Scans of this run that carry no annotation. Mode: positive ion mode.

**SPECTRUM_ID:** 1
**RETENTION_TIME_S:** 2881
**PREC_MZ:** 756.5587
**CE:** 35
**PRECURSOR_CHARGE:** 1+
(441.417, 11%)
(455.337, 14%)
(478.400, 42%)
(496.449, 54%)
(500.384, 100%)
(527.412, 12%)
(573.666, 23%)
(607.370, 37%)
(614.616, 14%)
(615.733, 31%)
(663.692, 32%)
(729.635, 15%)
(738.029, 12%)
(738.734, 21%)

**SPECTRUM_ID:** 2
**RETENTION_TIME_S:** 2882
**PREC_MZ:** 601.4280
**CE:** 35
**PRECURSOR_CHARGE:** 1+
(209.205, 8%)
(221.101, 40%)
(287.275, 7%)
(300.251, 6%)
(301.231, 9%)
(375.271, 9%)
(393.369, 19%)
(491.318, 37%)
(508.309, 7%)
(509.303, 54%)
(527.376, 8%)
(565.377, 19%)
(582.874, 43%)
(583.539, 100%)

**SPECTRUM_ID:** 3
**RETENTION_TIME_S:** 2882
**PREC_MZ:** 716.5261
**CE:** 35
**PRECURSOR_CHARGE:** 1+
(575.405, 100%)

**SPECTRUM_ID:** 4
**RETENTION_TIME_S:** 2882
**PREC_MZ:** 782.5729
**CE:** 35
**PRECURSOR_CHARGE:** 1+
(453.079, 19%)
(468.377, 11%)
(502.366, 65%)
(508.281, 8%)
(519.921, 17%)
(520.587, 100%)
(575.442, 24%)
(698.285, 13%)
(723.556, 6%)
(724.294, 15%)
(763.301, 4%)
(764.616, 17%)

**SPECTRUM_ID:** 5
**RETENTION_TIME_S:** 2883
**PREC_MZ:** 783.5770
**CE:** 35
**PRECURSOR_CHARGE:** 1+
(412.355, 7%)
(443.387, 9%)
(487.023, 7%)
(500.402, 9%)
(502.437, 100%)
(503.228, 18%)
(520.418, 74%)
(521.513, 16%)
(540.107, 10%)
(599.585, 13%)
(719.843, 8%)
(764.355, 13%)
(765.476, 6%)
(766.232, 11%)

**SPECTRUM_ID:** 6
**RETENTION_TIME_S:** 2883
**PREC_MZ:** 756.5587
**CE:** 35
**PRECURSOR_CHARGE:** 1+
(432.177, 16%)
(469.154, 20%)
(478.348, 100%)
(494.465, 33%)
(496.393, 37%)
(500.304, 39%)
(501.653, 13%)
(544.946, 14%)
(614.199, 41%)
(631.601, 16%)
(711.247, 16%)
(721.533, 18%)
(738.659, 21%)
(741.538, 14%)

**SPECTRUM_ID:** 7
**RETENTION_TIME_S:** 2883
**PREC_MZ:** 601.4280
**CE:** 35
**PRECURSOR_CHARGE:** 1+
(207.201, 7%)
(209.205, 6%)
(221.117, 30%)
(287.359, 6%)
(301.241, 9%)
(375.279, 6%)
(391.385, 6%)
(393.321, 17%)
(491.328, 25%)
(508.346, 6%)
(509.327, 45%)
(565.411, 16%)
(582.454, 8%)
(583.408, 100%)

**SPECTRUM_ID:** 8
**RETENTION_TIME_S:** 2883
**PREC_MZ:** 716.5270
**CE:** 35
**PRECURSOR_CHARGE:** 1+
(575.471, 100%)

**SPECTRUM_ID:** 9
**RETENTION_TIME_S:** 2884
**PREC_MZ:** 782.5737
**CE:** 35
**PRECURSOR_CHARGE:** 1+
(311.077, 4%)
(339.205, 3%)
(498.041, 8%)
(502.474, 100%)
(505.658, 10%)
(520.382, 70%)
(599.759, 7%)
(631.766, 5%)
(637.559, 5%)
(722.341, 9%)

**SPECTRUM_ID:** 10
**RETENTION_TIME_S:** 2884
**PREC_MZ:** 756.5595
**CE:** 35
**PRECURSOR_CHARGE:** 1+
(478.373, 34%)
(496.359, 100%)
(499.673, 9%)
(500.323, 29%)
(518.135, 7%)
(530.174, 9%)
(573.498, 5%)
(614.250, 20%)
(615.143, 23%)
(703.338, 6%)
(711.491, 9%)
(737.370, 7%)
(738.274, 21%)
(739.203, 16%)

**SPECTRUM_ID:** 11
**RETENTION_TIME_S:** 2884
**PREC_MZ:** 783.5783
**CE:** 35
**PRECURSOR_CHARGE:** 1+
(383.213, 4%)
(397.321, 4%)
(404.151, 3%)
(502.472, 100%)
(503.399, 18%)
(520.275, 47%)
(521.458, 12%)
(599.417, 10%)
(609.491, 13%)
(642.449, 5%)
(643.602, 5%)
(702.440, 5%)
(708.377, 3%)
(764.934, 16%)

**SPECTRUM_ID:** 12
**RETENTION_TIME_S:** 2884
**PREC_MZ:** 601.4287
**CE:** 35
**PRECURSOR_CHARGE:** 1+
(185.149, 3%)
(207.092, 4%)
(209.163, 4%)
(221.068, 24%)
(300.336, 5%)
(301.317, 6%)
(367.386, 4%)
(375.324, 6%)
(393.326, 12%)
(491.368, 26%)
(508.495, 5%)
(509.359, 33%)
(565.429, 10%)
(583.289, 100%)

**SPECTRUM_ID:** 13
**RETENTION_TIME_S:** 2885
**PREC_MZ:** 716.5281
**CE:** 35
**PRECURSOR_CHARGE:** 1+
(575.401, 100%)

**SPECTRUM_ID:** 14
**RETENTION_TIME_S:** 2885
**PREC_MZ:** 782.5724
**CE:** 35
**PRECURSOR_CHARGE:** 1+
(443.411, 3%)
(469.931, 5%)
(501.086, 8%)
(502.461, 100%)
(519.308, 6%)
(520.350, 19%)
(657.353, 8%)
(662.743, 6%)
(737.667, 6%)

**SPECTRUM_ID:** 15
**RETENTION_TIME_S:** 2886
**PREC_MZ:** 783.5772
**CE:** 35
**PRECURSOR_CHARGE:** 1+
(431.313, 10%)
(500.814, 6%)
(502.318, 100%)
(503.448, 20%)
(520.362, 54%)
(521.485, 12%)
(574.170, 6%)
(599.712, 7%)
(641.634, 3%)
(755.457, 9%)

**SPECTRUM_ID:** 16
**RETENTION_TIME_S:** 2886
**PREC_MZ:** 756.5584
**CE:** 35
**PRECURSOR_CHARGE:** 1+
(438.136, 14%)
(455.168, 18%)
(478.359, 48%)
(479.547, 16%)
(496.414, 99%)
(500.556, 100%)
(518.383, 23%)
(544.472, 26%)
(592.518, 11%)
(594.024, 27%)
(605.905, 39%)
(614.359, 33%)
(615.519, 12%)
(712.569, 12%)

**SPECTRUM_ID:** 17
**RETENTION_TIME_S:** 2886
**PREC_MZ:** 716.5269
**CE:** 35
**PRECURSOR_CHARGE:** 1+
(575.457, 100%)

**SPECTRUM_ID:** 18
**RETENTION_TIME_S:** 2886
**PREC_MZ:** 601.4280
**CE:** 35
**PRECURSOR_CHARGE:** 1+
(203.105, 6%)
(207.241, 6%)
(209.163, 7%)
(301.185, 9%)
(375.313, 7%)
(377.417, 6%)
(393.357, 21%)
(435.323, 5%)
(491.386, 22%)
(508.483, 8%)
(509.317, 37%)
(565.390, 19%)
(582.762, 17%)
(583.400, 100%)

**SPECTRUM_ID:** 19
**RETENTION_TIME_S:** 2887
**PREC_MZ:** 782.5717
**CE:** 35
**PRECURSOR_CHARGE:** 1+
(357.155, 8%)
(482.566, 12%)
(502.299, 100%)
(503.393, 5%)
(520.351, 46%)
(573.187, 5%)
(690.527, 7%)
(718.261, 6%)
(736.329, 4%)

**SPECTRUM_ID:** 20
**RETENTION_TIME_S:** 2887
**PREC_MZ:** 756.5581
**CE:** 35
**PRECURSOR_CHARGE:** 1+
(253.225, 21%)
(284.308, 22%)
(335.388, 22%)
(336.411, 22%)
(478.519, 100%)
(496.410, 96%)
(500.293, 72%)
(544.632, 17%)
(593.980, 52%)
(614.511, 46%)
(711.255, 52%)
(729.503, 21%)
(734.644, 49%)
(738.472, 21%)

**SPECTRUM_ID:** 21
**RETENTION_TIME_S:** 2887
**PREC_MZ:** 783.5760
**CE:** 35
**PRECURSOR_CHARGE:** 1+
(446.158, 4%)
(500.459, 9%)
(502.347, 100%)
(503.592, 4%)
(520.320, 68%)
(521.195, 4%)
(599.455, 8%)
(641.080, 4%)
(646.308, 8%)
(660.827, 11%)
(678.571, 4%)
(707.658, 4%)
(709.604, 7%)

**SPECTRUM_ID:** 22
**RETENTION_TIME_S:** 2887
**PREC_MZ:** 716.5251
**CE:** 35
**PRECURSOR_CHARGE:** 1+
(575.451, 100%)

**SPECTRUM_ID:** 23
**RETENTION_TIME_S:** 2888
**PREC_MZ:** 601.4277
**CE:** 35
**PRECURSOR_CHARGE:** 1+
(203.153, 5%)
(207.162, 6%)
(209.158, 6%)
(211.238, 4%)
(221.155, 29%)
(287.266, 5%)
(301.322, 6%)
(375.406, 5%)
(393.349, 14%)
(491.410, 27%)
(508.484, 6%)
(509.445, 39%)
(565.414, 14%)
(583.277, 100%)

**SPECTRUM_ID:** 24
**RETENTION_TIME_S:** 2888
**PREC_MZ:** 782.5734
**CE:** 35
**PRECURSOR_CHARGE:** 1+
(283.162, 15%)
(330.135, 10%)
(472.243, 10%)
(488.506, 11%)
(489.966, 7%)
(502.256, 70%)
(520.436, 100%)
(537.314, 9%)
(553.320, 38%)
(668.158, 42%)
(707.246, 5%)
(716.208, 26%)
(746.880, 6%)
(754.587, 12%)

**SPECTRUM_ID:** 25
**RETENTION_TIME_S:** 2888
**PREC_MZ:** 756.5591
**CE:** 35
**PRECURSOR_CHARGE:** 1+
(478.415, 27%)
(488.383, 15%)
(496.295, 6%)
(500.511, 100%)
(502.708, 16%)
(526.054, 13%)
(573.594, 11%)
(614.484, 22%)
(659.144, 5%)
(698.390, 8%)
(710.429, 12%)
(716.476, 20%)
(737.225, 7%)
(738.591, 15%)

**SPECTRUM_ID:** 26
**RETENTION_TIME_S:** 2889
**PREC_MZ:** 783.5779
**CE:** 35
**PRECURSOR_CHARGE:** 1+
(267.050, 5%)
(500.570, 13%)
(502.281, 100%)
(503.378, 15%)
(520.242, 22%)
(521.483, 61%)
(599.341, 18%)
(642.402, 10%)
(643.707, 9%)
(685.296, 6%)
(695.338, 5%)
(722.993, 5%)

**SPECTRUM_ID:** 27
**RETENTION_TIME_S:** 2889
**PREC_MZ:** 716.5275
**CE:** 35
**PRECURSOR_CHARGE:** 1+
(575.411, 100%)

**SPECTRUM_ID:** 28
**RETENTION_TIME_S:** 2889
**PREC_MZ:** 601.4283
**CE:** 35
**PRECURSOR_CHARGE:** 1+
(209.177, 5%)
(221.165, 31%)
(287.197, 6%)
(300.236, 5%)
(301.315, 10%)
(375.412, 6%)
(393.326, 17%)
(425.325, 9%)
(491.414, 31%)
(508.504, 9%)
(509.423, 36%)
(565.480, 12%)
(582.667, 17%)
(583.475, 100%)

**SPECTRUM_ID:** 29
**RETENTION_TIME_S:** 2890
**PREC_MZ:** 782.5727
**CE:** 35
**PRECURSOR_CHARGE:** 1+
(337.218, 17%)
(354.987, 6%)
(502.374, 100%)
(520.250, 69%)
(553.414, 22%)
(616.637, 6%)
(695.986, 5%)
(722.638, 4%)
(723.367, 6%)
(736.577, 7%)
(742.043, 5%)
(764.447, 13%)

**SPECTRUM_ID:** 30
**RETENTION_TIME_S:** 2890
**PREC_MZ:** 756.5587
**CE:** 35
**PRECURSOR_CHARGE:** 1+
(299.195, 14%)
(347.170, 14%)
(478.416, 39%)
(494.668, 15%)
(496.496, 100%)
(500.330, 84%)
(518.359, 14%)
(526.660, 20%)
(562.297, 19%)
(711.455, 30%)
(719.863, 15%)
(728.239, 18%)
(734.528, 15%)
(738.412, 15%)

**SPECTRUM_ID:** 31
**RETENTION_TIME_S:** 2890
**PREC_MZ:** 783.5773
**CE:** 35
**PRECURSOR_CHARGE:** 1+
(501.444, 5%)
(502.506, 100%)
(503.311, 13%)
(505.038, 4%)
(520.402, 71%)
(521.452, 16%)
(523.387, 7%)
(599.346, 13%)
(600.534, 7%)
(641.636, 4%)
(670.111, 6%)
(723.792, 6%)
(736.542, 5%)
(765.497, 5%)

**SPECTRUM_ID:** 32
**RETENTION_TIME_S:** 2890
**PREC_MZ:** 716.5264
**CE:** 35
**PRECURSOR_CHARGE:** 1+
(575.423, 100%)

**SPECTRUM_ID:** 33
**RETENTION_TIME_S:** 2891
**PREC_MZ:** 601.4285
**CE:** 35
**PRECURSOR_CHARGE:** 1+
(181.222, 6%)
(207.195, 5%)
(221.152, 36%)
(286.320, 6%)
(301.277, 7%)
(375.212, 6%)
(391.269, 5%)
(393.259, 15%)
(425.246, 6%)
(491.280, 24%)
(508.464, 11%)
(509.365, 33%)
(565.360, 14%)
(583.351, 100%)

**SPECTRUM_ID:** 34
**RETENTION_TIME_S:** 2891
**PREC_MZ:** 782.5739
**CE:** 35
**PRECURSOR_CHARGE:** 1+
(385.408, 7%)
(440.478, 7%)
(469.260, 25%)
(478.383, 5%)
(485.220, 3%)
(501.525, 13%)
(502.463, 100%)
(503.157, 7%)
(520.136, 41%)
(577.330, 20%)
(601.298, 4%)
(641.179, 16%)
(722.541, 3%)
(764.274, 49%)

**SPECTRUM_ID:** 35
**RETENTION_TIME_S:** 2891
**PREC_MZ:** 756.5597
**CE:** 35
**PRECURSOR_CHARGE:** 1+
(343.283, 10%)
(452.420, 10%)
(477.767, 7%)
(478.434, 51%)
(496.334, 100%)
(500.344, 92%)
(543.938, 26%)
(545.309, 17%)
(573.202, 15%)
(579.958, 20%)
(615.731, 33%)
(618.841, 24%)
(701.072, 20%)
(712.515, 8%)

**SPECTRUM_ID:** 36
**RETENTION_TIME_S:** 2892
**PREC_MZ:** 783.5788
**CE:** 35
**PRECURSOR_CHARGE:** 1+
(338.150, 13%)
(502.379, 93%)
(503.452, 81%)
(520.411, 100%)
(521.414, 24%)
(599.376, 19%)
(601.377, 14%)
(611.503, 7%)
(623.391, 11%)
(670.463, 13%)
(723.966, 6%)
(739.417, 27%)
(747.672, 6%)
(759.668, 12%)

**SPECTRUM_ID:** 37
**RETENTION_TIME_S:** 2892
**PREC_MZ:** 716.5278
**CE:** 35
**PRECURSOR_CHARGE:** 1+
(575.408, 100%)

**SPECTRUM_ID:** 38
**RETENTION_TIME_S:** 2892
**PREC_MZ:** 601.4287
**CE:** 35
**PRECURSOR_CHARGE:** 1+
(203.129, 5%)
(207.223, 6%)
(209.260, 8%)
(221.112, 33%)
(237.233, 5%)
(285.293, 6%)
(301.275, 8%)
(393.299, 18%)
(491.425, 27%)
(508.734, 15%)
(509.466, 34%)
(565.443, 14%)
(582.719, 11%)
(583.405, 100%)

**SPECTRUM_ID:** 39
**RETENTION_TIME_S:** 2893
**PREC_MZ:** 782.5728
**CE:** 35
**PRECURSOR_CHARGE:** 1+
(311.046, 8%)
(407.303, 21%)
(502.445, 81%)
(504.333, 14%)
(518.470, 10%)
(520.330, 100%)
(599.309, 32%)
(619.650, 11%)
(620.354, 20%)
(641.346, 20%)
(684.303, 13%)
(710.347, 20%)
(756.553, 18%)
(763.156, 15%)

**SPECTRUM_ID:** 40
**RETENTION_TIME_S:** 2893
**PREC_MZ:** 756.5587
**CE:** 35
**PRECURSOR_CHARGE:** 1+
(283.210, 10%)
(394.350, 23%)
(478.380, 29%)
(488.427, 12%)
(494.297, 9%)
(496.249, 100%)
(500.434, 29%)
(518.105, 38%)
(545.516, 13%)
(594.827, 13%)
(614.375, 50%)
(615.717, 37%)
(650.534, 10%)
(711.570, 28%)

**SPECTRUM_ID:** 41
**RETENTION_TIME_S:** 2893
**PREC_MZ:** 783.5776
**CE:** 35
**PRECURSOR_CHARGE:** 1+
(384.001, 7%)
(502.307, 100%)
(503.434, 7%)
(520.322, 76%)
(521.289, 4%)
(561.309, 7%)
(575.230, 5%)
(599.284, 8%)
(600.598, 7%)
(601.444, 4%)
(641.798, 12%)
(645.427, 4%)
(739.548, 4%)
(765.592, 8%)

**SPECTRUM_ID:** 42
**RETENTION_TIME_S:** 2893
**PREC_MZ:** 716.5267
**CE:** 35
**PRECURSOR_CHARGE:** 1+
(575.447, 100%)

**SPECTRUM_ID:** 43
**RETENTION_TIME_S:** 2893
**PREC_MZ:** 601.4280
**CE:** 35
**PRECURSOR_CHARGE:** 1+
(203.158, 6%)
(207.225, 6%)
(209.111, 7%)
(221.170, 35%)
(301.233, 8%)
(375.314, 5%)
(393.320, 18%)
(421.389, 6%)
(425.339, 5%)
(491.320, 27%)
(509.346, 40%)
(565.312, 14%)
(582.392, 10%)
(583.343, 100%)

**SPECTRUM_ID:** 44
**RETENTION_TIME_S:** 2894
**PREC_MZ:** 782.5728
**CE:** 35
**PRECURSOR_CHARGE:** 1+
(443.300, 9%)
(500.188, 9%)
(502.408, 100%)
(520.193, 23%)
(553.220, 22%)
(555.113, 8%)
(560.818, 11%)
(561.757, 15%)
(613.407, 9%)
(688.774, 5%)
(717.549, 10%)
(723.471, 13%)
(764.457, 57%)

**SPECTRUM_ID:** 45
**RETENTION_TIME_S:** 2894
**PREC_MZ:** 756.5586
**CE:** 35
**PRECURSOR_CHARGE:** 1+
(320.309, 11%)
(419.282, 10%)
(470.473, 11%)
(478.282, 90%)
(495.563, 15%)
(496.365, 47%)
(499.693, 11%)
(500.406, 100%)
(543.405, 11%)
(553.338, 10%)
(575.327, 19%)
(600.534, 12%)
(614.295, 9%)
(734.020, 31%)

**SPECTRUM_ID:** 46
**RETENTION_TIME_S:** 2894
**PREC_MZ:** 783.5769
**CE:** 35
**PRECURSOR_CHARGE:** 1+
(443.196, 16%)
(502.367, 100%)
(503.580, 53%)
(520.339, 76%)
(583.437, 10%)
(599.733, 31%)
(659.691, 8%)
(665.037, 8%)
(671.378, 18%)
(677.403, 9%)
(737.000, 6%)
(742.370, 6%)
(764.624, 9%)
(769.335, 16%)

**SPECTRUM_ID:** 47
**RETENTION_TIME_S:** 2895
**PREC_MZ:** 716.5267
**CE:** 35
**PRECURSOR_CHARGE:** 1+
(575.400, 100%)

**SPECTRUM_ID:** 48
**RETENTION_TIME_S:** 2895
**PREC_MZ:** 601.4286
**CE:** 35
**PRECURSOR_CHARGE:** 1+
(203.153, 5%)
(209.099, 6%)
(221.131, 31%)
(287.270, 8%)
(301.316, 10%)
(367.307, 6%)
(393.268, 16%)
(425.323, 6%)
(491.409, 32%)
(508.252, 7%)
(509.303, 44%)
(565.459, 15%)
(582.808, 19%)
(583.452, 100%)

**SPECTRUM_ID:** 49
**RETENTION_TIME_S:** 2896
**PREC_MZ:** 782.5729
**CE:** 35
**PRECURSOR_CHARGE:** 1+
(227.256, 7%)
(322.344, 18%)
(464.493, 6%)
(502.298, 100%)
(520.450, 80%)
(585.452, 5%)
(599.434, 32%)
(722.228, 5%)
(746.306, 17%)
(747.453, 14%)
(764.650, 5%)

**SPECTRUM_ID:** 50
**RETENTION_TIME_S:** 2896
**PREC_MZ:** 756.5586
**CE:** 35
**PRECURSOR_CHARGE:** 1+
(283.155, 18%)
(478.379, 38%)
(496.274, 67%)
(499.857, 16%)
(500.546, 100%)
(545.431, 23%)
(573.261, 31%)
(594.655, 19%)
(613.395, 12%)
(615.590, 41%)
(711.514, 17%)
(719.347, 11%)
(738.578, 8%)
(739.779, 17%)

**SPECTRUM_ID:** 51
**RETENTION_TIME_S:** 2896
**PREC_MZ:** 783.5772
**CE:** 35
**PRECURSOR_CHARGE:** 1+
(443.221, 8%)
(478.383, 7%)
(502.378, 100%)
(503.403, 24%)
(520.480, 77%)
(521.469, 10%)
(600.716, 3%)
(641.064, 4%)
(641.744, 7%)
(654.993, 7%)
(724.507, 12%)
(738.417, 5%)
(760.300, 7%)

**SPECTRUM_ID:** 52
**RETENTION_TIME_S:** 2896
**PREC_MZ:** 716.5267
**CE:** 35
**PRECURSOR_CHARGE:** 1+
(575.430, 100%)

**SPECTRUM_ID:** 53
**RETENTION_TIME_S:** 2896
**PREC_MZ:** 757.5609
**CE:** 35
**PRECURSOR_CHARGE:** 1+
(316.941, 8%)
(478.431, 97%)
(496.224, 55%)
(497.361, 48%)
(500.334, 100%)
(501.415, 20%)
(513.423, 8%)
(518.352, 9%)
(519.452, 11%)
(573.424, 12%)
(584.600, 15%)
(671.430, 15%)
(712.304, 14%)
(740.015, 13%)

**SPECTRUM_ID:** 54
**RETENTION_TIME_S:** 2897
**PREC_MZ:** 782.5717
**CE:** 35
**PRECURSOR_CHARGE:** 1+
(237.997, 10%)
(443.655, 16%)
(463.375, 9%)
(470.354, 10%)
(482.064, 14%)
(502.269, 65%)
(505.264, 7%)
(520.478, 100%)
(541.506, 5%)
(573.456, 4%)
(576.412, 13%)
(651.882, 28%)
(704.550, 6%)
(753.489, 6%)

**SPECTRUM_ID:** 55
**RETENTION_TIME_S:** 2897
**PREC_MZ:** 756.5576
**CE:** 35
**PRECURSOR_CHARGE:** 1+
(478.338, 83%)
(496.350, 45%)
(500.465, 100%)
(518.345, 41%)
(544.296, 41%)
(545.348, 15%)
(573.303, 27%)
(594.324, 36%)
(614.370, 17%)
(671.285, 13%)
(680.384, 21%)
(706.476, 26%)
(712.704, 16%)
(737.611, 20%)

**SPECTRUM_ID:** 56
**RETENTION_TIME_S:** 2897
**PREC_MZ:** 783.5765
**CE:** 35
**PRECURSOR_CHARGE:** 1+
(280.954, 4%)
(439.376, 5%)
(443.118, 5%)
(500.163, 5%)
(502.428, 100%)
(503.461, 30%)
(520.450, 51%)
(521.447, 14%)
(548.159, 4%)
(599.540, 13%)
(671.634, 5%)
(724.592, 10%)

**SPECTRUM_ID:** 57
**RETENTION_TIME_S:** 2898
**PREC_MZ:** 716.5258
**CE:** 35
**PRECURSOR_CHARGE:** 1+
(574.884, 7%)
(575.502, 100%)

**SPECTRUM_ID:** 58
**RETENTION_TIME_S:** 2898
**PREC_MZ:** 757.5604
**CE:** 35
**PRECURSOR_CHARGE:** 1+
(393.341, 9%)
(413.120, 7%)
(433.931, 7%)
(478.433, 85%)
(496.381, 100%)
(500.286, 73%)
(501.324, 27%)
(518.805, 18%)
(560.688, 7%)
(576.328, 7%)
(606.360, 9%)
(650.635, 6%)
(659.210, 9%)
(734.996, 12%)

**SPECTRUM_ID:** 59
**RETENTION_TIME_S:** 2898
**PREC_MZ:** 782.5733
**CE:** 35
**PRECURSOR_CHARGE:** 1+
(443.265, 5%)
(497.659, 5%)
(502.279, 100%)
(520.341, 27%)
(559.488, 6%)
(754.512, 3%)
(765.846, 9%)

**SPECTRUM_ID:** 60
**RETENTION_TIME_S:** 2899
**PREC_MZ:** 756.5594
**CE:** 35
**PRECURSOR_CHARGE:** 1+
(478.314, 45%)
(483.146, 8%)
(494.594, 16%)
(496.397, 100%)
(500.344, 58%)
(516.222, 12%)
(526.501, 11%)
(594.530, 16%)
(605.953, 12%)
(614.491, 17%)
(694.363, 10%)
(711.670, 14%)
(737.382, 16%)
(741.382, 10%)

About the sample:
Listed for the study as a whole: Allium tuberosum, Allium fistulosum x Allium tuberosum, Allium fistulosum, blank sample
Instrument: LTQ-FT (Thermo Fisher Scientific)
Sample: organism: Allium fistulosum x Allium tuberosum; cultivar: Nakamidori; tissue: leaf
Title: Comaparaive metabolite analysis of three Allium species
